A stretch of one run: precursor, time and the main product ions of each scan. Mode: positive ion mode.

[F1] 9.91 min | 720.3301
619.266 100
393.166 70
559.244 48
620.266 42
394.170 18
333.149 16
560.245 14
621.270 10
115.053 9
311.162 9
209.097 9
365.170 5
493.218 5
305.150 4
312.166 4
395.172 4
293.156 3
123.044 3
107.085 3
131.047 3
294.152 3
532.257 3
116.056 3
211.103 3
561.246 2
620.366 2
622.269 2
351.156 2

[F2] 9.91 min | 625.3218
313.180 100
235.112 24
314.184 21
295.170 20
267.175 12
141.069 10
131.049 7
355.186 6
277.159 5
107.048 5
296.170 5
207.113 5
225.130 4
253.124 4
211.113 4
236.115 4
251.142 4
249.162 4
285.190 4
91.052 3
143.086 3
217.121 3
308.149 3
123.081 3
217.092 3
159.080 2
142.076 2
197.132 2

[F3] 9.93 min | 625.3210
313.179 100
235.111 27
314.181 25
295.169 18
141.070 10
625.316 10
267.175 9
355.190 8
207.117 7
131.049 7
107.048 5
253.121 5
251.142 5
225.129 5
236.116 5
296.173 4
277.157 4
217.127 4
142.072 4
285.185 4
193.105 3
157.066 3
171.081 3
117.069 3
209.097 3
135.079 3
211.113 3
109.101 3

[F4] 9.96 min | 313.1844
295.172 100
123.079 49
267.174 46
207.118 36
191.108 34
249.163 33
225.126 30
217.119 23
133.102 22
296.170 21
277.157 21
211.113 21
123.045 20
268.185 20
93.070 20
161.094 20
163.110 19
209.134 19
171.080 19
195.119 19
197.130 19
199.115 18
173.095 18
147.086 16
253.122 15
169.101 15
183.133 15
175.074 15

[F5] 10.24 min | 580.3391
395.183 100
335.161 51
396.183 22
519.307 16
336.165 14
520.311 5
307.165 5
397.192 4
313.180 3
295.170 3
201.054 3
317.190 3
353.175 2

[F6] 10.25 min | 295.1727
295.169 100
267.173 16
277.155 14
239.142 10
123.079 9
253.123 9
185.098 8
81.068 7
181.102 7
161.094 7
171.118 7
235.119 6
171.076 6
207.123 6
121.103 6
90.977 6
185.123 5
135.076 5
158.074 5
237.128 5
239.168 5
145.098 4
256.262 4
168.935 4
235.141 4
253.006 3
227.092 3
214.921 3

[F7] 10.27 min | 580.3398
395.182 100
335.161 62
396.185 26
519.308 16
336.165 13
520.312 5
313.182 4
307.166 4
201.052 4
353.172 3
397.190 3
295.166 3
314.183 3
317.186 2
316.193 2

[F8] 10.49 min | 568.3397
395.182 100
335.161 54
396.185 23
507.305 16
336.165 12
313.178 8
307.167 5
508.306 5
314.184 4
201.053 3
397.188 3
315.184 3
316.184 2
353.174 2
295.167 2

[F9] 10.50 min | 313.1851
295.169 100
267.174 50
225.127 39
207.117 33
171.080 29
123.080 29
285.184 28
163.112 28
277.158 26
211.111 25
253.122 25
296.172 25
191.107 22
197.133 18
249.163 18
209.133 17
239.179 16
121.064 16
173.096 16
212.119 14
268.178 14
183.117 14
235.110 13
217.122 13
145.102 13
213.127 13
199.112 13
195.116 12

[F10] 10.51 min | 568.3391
395.182 100
568.331 59
335.161 48
396.186 25
507.307 14
336.164 11
313.180 7
508.308 5
315.186 5
314.182 4
307.167 4
316.190 4
397.189 3
201.052 3

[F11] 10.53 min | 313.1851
295.169 100
267.175 52
225.128 39
207.117 35
123.080 28
277.158 26
211.111 25
171.080 24
253.122 24
191.106 24
285.185 23
296.171 23
163.112 23
197.133 21
121.065 20
249.163 17
239.179 16
183.117 15
173.097 15
199.111 15
161.097 14
209.133 14
212.118 13
123.044 13
235.111 13
217.122 12
213.128 12
159.080 11

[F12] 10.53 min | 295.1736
267.175 100
277.159 63
253.122 37
225.126 36
268.176 30
239.142 28
207.117 24
237.128 22
171.078 21
211.112 20
262.133 19
173.097 18
227.106 18
199.112 18
253.160 16
249.162 16
235.111 15
278.159 14
172.084 14
183.118 13
169.100 13
197.095 13
161.061 13
212.119 12
254.129 12
239.106 12
221.135 12
259.147 12

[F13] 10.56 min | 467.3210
313.180 100
295.167 49
155.144 36
229.086 34
467.315 27
314.184 19
267.175 15
296.171 11
449.302 7
253.122 5
95.084 5
175.077 4
177.090 4
257.115 4
230.094 4
139.114 4
151.075 3
277.156 3
271.131 3
231.099 3
85.099 3
156.148 2
249.171 2
311.166 2
219.142 2
137.131 2
71.085 2
191.108 2

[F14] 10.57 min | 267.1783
267.175 100
211.110 24
225.126 14
239.181 13
224.119 7
249.171 6
183.113 6
197.141 5
171.123 5
207.122 4
107.086 4
183.080 4
145.100 3
185.132 3
195.117 2
226.130 2
220.120 2
109.101 2
193.109 2
169.075 2
98.985 2
212.181 2
210.147 2
91.056 2
238.133 2
223.093 2
203.101 1
249.126 1

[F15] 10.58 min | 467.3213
313.179 100
295.169 51
155.144 38
229.088 36
314.180 23
267.175 14
296.175 14
253.123 9
95.089 8
449.300 7
271.132 7
465.365 6
239.113 6
315.185 5
311.165 5
277.160 5
151.079 4
257.119 4
268.184 4
156.145 4
211.113 3
285.187 3
297.180 3
227.104 3
81.076 3
201.090 3
175.082 3
85.105 3

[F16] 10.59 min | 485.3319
295.168 100
313.180 91
267.171 83
467.318 52
314.184 48
296.167 22
277.158 21
425.343 20
268.180 20
468.317 18
173.098 17
409.386 16
285.179 16
225.122 14
253.118 14
253.161 14
243.105 13
239.182 12
267.210 12
266.161 12
185.095 12
245.122 10
209.132 10
123.080 10
255.138 9
197.131 9
81.068 9
171.083 9

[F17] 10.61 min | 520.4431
425.377 100
426.380 33
443.385 25
203.180 17
520.439 14
407.370 12
191.181 12
444.395 11
177.163 10
189.165 10
217.196 10
109.099 10
127.110 8
159.121 6
221.189 6
425.469 5
207.174 5
408.372 5
427.385 5
149.131 4
481.360 4
175.148 4
460.423 4
147.119 4
463.347 4
164.150 3
219.205 3
107.085 3

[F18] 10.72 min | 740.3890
235.112 100
311.163 95
293.153 37
663.329 29
141.070 21
131.049 21
312.166 20
236.116 19
265.158 19
161.097 16
283.168 14
664.332 12
107.049 12
275.140 10
371.184 9
189.091 8
253.122 7
249.113 7
294.156 7
545.267 6
145.102 6
91.054 6
411.218 5
237.162 5
353.172 5
563.280 5
247.149 5
393.204 4

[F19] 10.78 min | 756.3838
115.054 100
209.095 66
293.153 63
353.174 51
679.325 27
265.158 24
311.164 21
393.204 17
275.142 16
639.290 14
131.050 14
680.318 14
354.175 12
116.058 10
210.099 10
453.225 9
247.148 8
335.161 7
181.101 7
519.251 7
223.111 7
325.179 7
294.156 6
266.158 5
312.166 5
640.296 5
295.171 4
307.166 4

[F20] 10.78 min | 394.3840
336.323 100
319.293 72
149.021 44
337.323 35
301.296 30
150.035 28
195.126 26
175.147 18
195.137 17
139.111 17
88.075 17
195.117 14
114.088 13
142.127 13
322.327 12
101.061 12
357.332 12
147.117 12
362.043 12
109.115 11
378.323 11
226.224 11
240.902 10
161.086 10
288.149 10
319.329 10
128.104 9
225.122 9

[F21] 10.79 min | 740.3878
311.164 100
235.112 97
293.153 41
663.326 22
236.115 22
141.070 20
131.049 20
312.165 20
265.157 18
161.096 17
283.168 12
107.048 12
664.333 9
294.155 9
189.091 9
275.140 8
371.180 8
253.122 8
249.114 6
145.102 6
353.172 6
251.143 5
207.117 5
393.208 5
91.053 5
545.265 5
247.148 5
237.162 4

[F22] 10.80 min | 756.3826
115.054 100
209.096 63
293.153 58
353.173 51
311.165 31
265.157 26
679.326 20
131.049 20
393.204 17
275.143 16
639.291 14
210.100 13
354.179 12
116.058 11
680.323 10
294.156 10
247.145 8
453.226 7
325.176 7
83.050 6
181.101 6
519.252 5
312.165 5
223.114 5
251.104 5
394.209 5
413.189 5
251.144 5

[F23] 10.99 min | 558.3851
279.174 100
297.184 26
280.179 20
237.127 14
251.181 7
298.188 7
269.190 7
195.119 7
223.111 6
197.096 5
239.144 5
209.132 4
313.179 4
238.128 3
221.134 3
223.143 2
255.138 2
463.318 2
541.349 2
357.205 2
261.164 2

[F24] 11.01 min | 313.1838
295.164 100
207.115 83
267.173 73
225.127 71
123.043 70
107.086 60
277.153 53
123.085 52
253.124 49
245.111 48
249.163 47
171.082 47
159.081 45
253.157 45
191.108 43
147.118 38
163.111 37
239.172 37
257.185 35
213.126 34
208.120 33
227.144 33
121.104 33
121.066 33
119.084 32
199.112 32
143.088 31
177.092 30

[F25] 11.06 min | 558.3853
279.174 100
297.185 29
280.178 18
237.128 8
251.177 8
298.187 7
269.188 6
195.117 6
197.099 5
239.143 5
281.183 4
209.134 4
223.113 4
255.139 3
313.180 3
223.150 3
241.123 2
211.113 2

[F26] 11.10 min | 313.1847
295.169 100
225.124 64
285.183 38
207.114 38
163.112 35
267.172 34
277.159 32
127.038 26
149.063 24
189.092 23
123.079 23
235.112 22
143.084 22
296.170 22
211.106 21
227.109 20
225.100 20
197.131 20
191.104 19
209.108 19
265.164 18
187.109 18
209.129 17
161.097 16
177.090 16
215.107 16
251.113 15
121.062 15

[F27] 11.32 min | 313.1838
123.080 100
295.170 98
225.128 90
169.103 69
163.112 64
267.173 59
207.115 55
121.063 55
225.163 41
147.116 38
195.113 34
173.093 32
237.129 32
253.124 32
155.088 31
285.183 31
131.085 30
277.157 30
239.164 29
217.129 26
177.086 26
212.117 24
239.152 24
296.171 24
199.111 24
211.110 23
244.142 23
123.045 22

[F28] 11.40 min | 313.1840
295.169 100
267.172 72
123.081 52
217.122 49
211.112 47
285.181 45
235.112 44
145.103 43
163.109 41
253.122 39
197.097 34
207.116 33
171.080 32
107.082 31
161.093 31
296.168 31
123.046 30
197.130 30
239.106 29
199.111 28
119.085 27
191.109 27
193.101 26
169.103 26
239.182 26
183.114 25
175.081 24
225.131 23

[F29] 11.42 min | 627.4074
295.171 100
267.172 48
296.169 36
253.120 32
313.173 24
137.098 22
315.184 21
249.159 19
456.285 18
568.408 18
625.391 17
356.188 17
335.154 16
265.157 15
237.166 15
121.121 14
243.113 14
325.203 14
91.057 14
132.985 14
580.728 14
113.096 13
341.175 13
182.106 13
254.133 13
278.184 13
490.890 13
200.154 12

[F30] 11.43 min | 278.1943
278.190 100
233.133 34
149.023 27
105.071 13
117.070 9
191.086 6
84.082 3
234.136 3
91.051 3
155.084 2
205.102 2
142.955 1
92.058 1
179.089 1
178.076 1
193.094 1
129.067 1
206.872 1
255.193 1
261.118 1
202.094 1
216.108 1
87.045 1
163.154 1
150.020 1
175.183 1
230.218 1
90.980 1

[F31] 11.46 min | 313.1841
295.170 100
267.178 68
253.122 53
123.078 46
163.111 43
225.125 43
161.097 37
189.125 37
277.156 35
191.112 32
183.111 29
121.067 29
171.081 26
239.177 26
296.171 25
207.119 25
99.045 24
193.101 24
123.044 23
223.109 23
192.105 23
212.114 23
195.114 20
197.110 20
285.182 19
208.126 18
163.081 18
237.127 18

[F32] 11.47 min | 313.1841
313.180 100
295.169 16
123.046 10
187.110 8
285.184 7
239.179 7
131.084 7
143.086 7
171.082 7
123.080 6
147.116 6
93.066 6
296.166 5
235.115 5
225.128 5
217.120 5
271.132 4
163.112 4
183.118 4
207.115 4
189.151 4
109.104 4
267.167 4
212.119 4
277.165 4
135.122 4
121.067 4
189.130 4

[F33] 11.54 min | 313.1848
295.167 100
225.126 37
267.173 30
253.123 27
123.081 25
163.112 23
171.080 21
191.103 20
217.121 18
296.173 18
268.175 17
207.116 15
173.097 14
199.110 12
179.081 11
199.130 11
123.042 11
144.088 10
278.155 10
145.099 10
169.101 10
121.101 9
151.085 9
109.102 9
107.082 9
239.179 9
284.167 9
235.116 8

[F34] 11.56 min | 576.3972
313.179 100
295.168 30
314.183 22
267.173 10
277.159 6
296.172 6
225.127 5
285.184 4
253.123 4
355.192 4
207.117 3
249.163 3
211.111 2
239.180 2
268.179 2
171.080 2

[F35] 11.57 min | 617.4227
295.170 100
313.180 56
615.326 49
267.176 30
296.172 26
395.180 25
277.158 24
314.180 19
335.158 18
253.124 17
337.179 17
355.190 16
278.157 12
225.125 12
237.124 10
311.166 10
239.138 8
167.142 8
396.193 7
131.048 7
235.115 7
227.112 7
207.114 7
189.122 6
249.162 6
183.118 6
211.108 6
268.182 6

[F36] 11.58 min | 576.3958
313.180 100
295.169 27
314.182 22
267.174 12
296.173 6
277.159 5
285.186 5
225.127 5
253.122 5
211.113 3
315.186 3
207.117 3
249.163 2
239.185 2
239.107 2
268.179 2

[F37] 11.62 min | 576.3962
313.180 100
295.170 28
314.183 24
267.174 11
296.173 6
277.159 5
253.122 5
225.127 4
285.185 4
211.112 3
315.186 2
249.163 2
355.192 2
207.117 2
251.143 2

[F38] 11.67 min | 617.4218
295.168 100
296.171 27
313.178 26
277.157 26
267.174 24
337.180 13
355.186 12
237.128 11
314.183 9
225.126 9
239.102 7
278.165 6
161.060 6
239.142 6
211.114 5
268.177 5
356.195 5
253.121 5
249.165 5
207.120 5
297.176 4
338.183 4
239.181 4
327.191 4
221.132 4
121.102 4
159.081 4
273.110 3

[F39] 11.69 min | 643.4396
568.416 100
295.170 69
313.174 52
396.270 42
242.119 31
643.441 26
569.424 25
409.380 23
151.116 21
242.107 21
277.160 20
285.183 19
147.117 19
344.167 18
225.130 17
456.281 15
197.060 15
605.416 15
267.174 15
424.267 14
285.109 14
339.177 14
189.077 13
124.122 13
296.172 13
311.161 13
133.084 12
231.097 12

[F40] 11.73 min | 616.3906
295.169 100
313.180 29
277.157 26
296.173 26
267.174 24
355.190 19
337.177 15
237.127 10
249.163 7
239.107 7
253.121 7
225.127 7
268.178 6
221.131 6
235.114 5
161.061 5
227.108 5
314.183 5
211.111 5
201.093 5
199.111 4
207.116 4
149.135 4
239.139 4
187.074 4
239.181 4
197.096 3
159.079 3

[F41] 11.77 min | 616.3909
295.168 100
313.179 29
267.175 24
296.172 22
277.157 21
337.179 16
355.190 15
237.126 8
249.163 7
314.183 7
225.127 6
253.125 6
356.193 6
207.116 6
211.114 6
278.160 5
295.208 5
239.105 5
268.179 5
159.081 4
273.114 4
167.142 4
175.077 3
161.060 3
327.196 3
240.116 3
183.120 3
239.174 3

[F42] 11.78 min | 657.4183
311.162 100
293.153 55
312.168 35
329.172 31
265.157 24
195.122 19
275.144 18
281.155 16
161.095 15
193.156 15
599.430 12
227.106 11
223.146 11
243.135 10
283.165 10
179.086 10
171.079 10
159.111 10
189.097 9
249.128 9
251.111 9
237.162 8
88.076 8
622.386 8
169.098 8
257.154 8
295.116 8
173.097 8

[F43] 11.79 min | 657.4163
311.162 100
599.426 98
293.152 63
329.172 41
107.090 39
621.368 35
197.131 28
265.158 27
312.169 25
247.149 22
283.168 22
195.122 21
227.109 21
145.098 20
189.091 19
275.140 19
102.093 18
442.278 17
193.157 17
521.323 17
225.132 17
193.098 16
115.055 16
255.176 16
212.120 15
201.092 15
277.101 14
313.178 13

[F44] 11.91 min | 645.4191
295.167 100
241.104 49
267.170 49
311.170 39
223.097 31
313.175 24
125.027 21
151.075 21
221.134 20
83.048 20
602.432 19
566.193 18
456.289 18
215.108 17
225.131 16
210.140 15
355.194 15
643.420 15
131.050 15
413.258 15
265.162 15
89.077 14
197.127 14
293.158 14
262.971 14
237.172 14
102.083 12
178.859 12

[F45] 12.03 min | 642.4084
295.168 100
267.175 26
296.173 21
313.178 20
83.049 15
277.159 15
599.423 13
395.222 12
225.128 10
211.114 9
377.206 9
237.127 8
600.433 7
239.106 7
197.134 7
355.189 7
253.121 7
159.080 6
249.163 6
227.109 6
175.078 5
201.093 5
396.229 5
268.187 5
235.118 4
314.184 4
171.080 4
221.133 4

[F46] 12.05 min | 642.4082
295.170 100
267.173 29
296.172 22
277.157 17
313.179 16
83.049 15
395.221 12
599.426 10
249.164 10
237.129 9
253.124 8
239.108 8
211.110 7
225.127 7
161.060 6
239.180 6
268.177 6
159.083 6
278.161 6
273.112 5
600.432 5
227.106 5
239.140 4
337.178 4
355.191 4
201.091 4
171.080 4
314.182 4

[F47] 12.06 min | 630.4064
295.169 100
313.179 29
296.172 24
267.174 22
277.159 19
383.220 13
237.128 10
365.212 8
337.180 7
314.182 6
253.123 6
225.129 6
249.164 6
355.189 6
161.059 6
278.161 5
267.144 5
266.142 4
227.106 4
239.107 4
211.112 4
175.074 4
273.114 4
268.178 4
207.118 3
311.164 3
209.132 3
199.115 3

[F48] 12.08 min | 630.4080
295.168 100
267.174 25
313.180 23
296.172 21
277.158 19
383.221 12
237.127 8
253.122 7
337.178 7
365.212 7
314.181 6
249.163 6
211.112 6
225.125 6
355.189 6
239.106 6
268.177 5
278.162 4
201.091 4
239.141 4
161.059 4
239.179 3
159.082 3
175.077 3
273.112 3
221.133 3
227.105 3
311.163 3

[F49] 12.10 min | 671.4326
311.155 100
371.175 27
293.141 26
293.165 23
312.161 23
265.138 22
88.074 21
297.099 18
311.089 16
95.086 14
483.305 13
277.158 12
191.184 11
425.398 10
247.140 10
157.061 10
209.098 9
353.147 9
203.203 9
119.082 8
209.128 8
227.104 8
295.171 8
299.041 8
207.180 8
241.118 8
354.170 8
259.203 7

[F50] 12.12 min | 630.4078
295.169 100
313.179 26
277.159 24
296.172 23
267.174 20
383.221 12
237.128 8
225.127 8
337.179 7
211.113 7
314.184 7
365.213 6
249.162 6
253.121 6
239.108 5
355.190 5
207.120 5
161.059 5
227.106 4
268.179 4
239.142 4
201.091 4
278.164 4
239.178 4
187.074 3
273.112 3
235.110 3
297.182 3

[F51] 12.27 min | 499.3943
239.089 100
465.362 73
241.112 50
497.378 49
423.344 41
351.212 39
424.354 38
483.376 21
109.100 15
326.308 15
233.120 14
247.228 14
122.101 14
95.085 13
481.371 13
147.120 13
81.070 13
285.281 13
353.216 13
364.961 13
113.130 12
496.225 12
324.243 12
328.218 12
418.794 12
300.201 12
422.378 11
295.132 11

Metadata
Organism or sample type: Euphorbia abdelkuri
Instrument: Maxis II q-TOF
Preparation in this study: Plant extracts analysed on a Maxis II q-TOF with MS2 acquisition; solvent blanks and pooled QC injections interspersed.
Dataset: Various plant parts
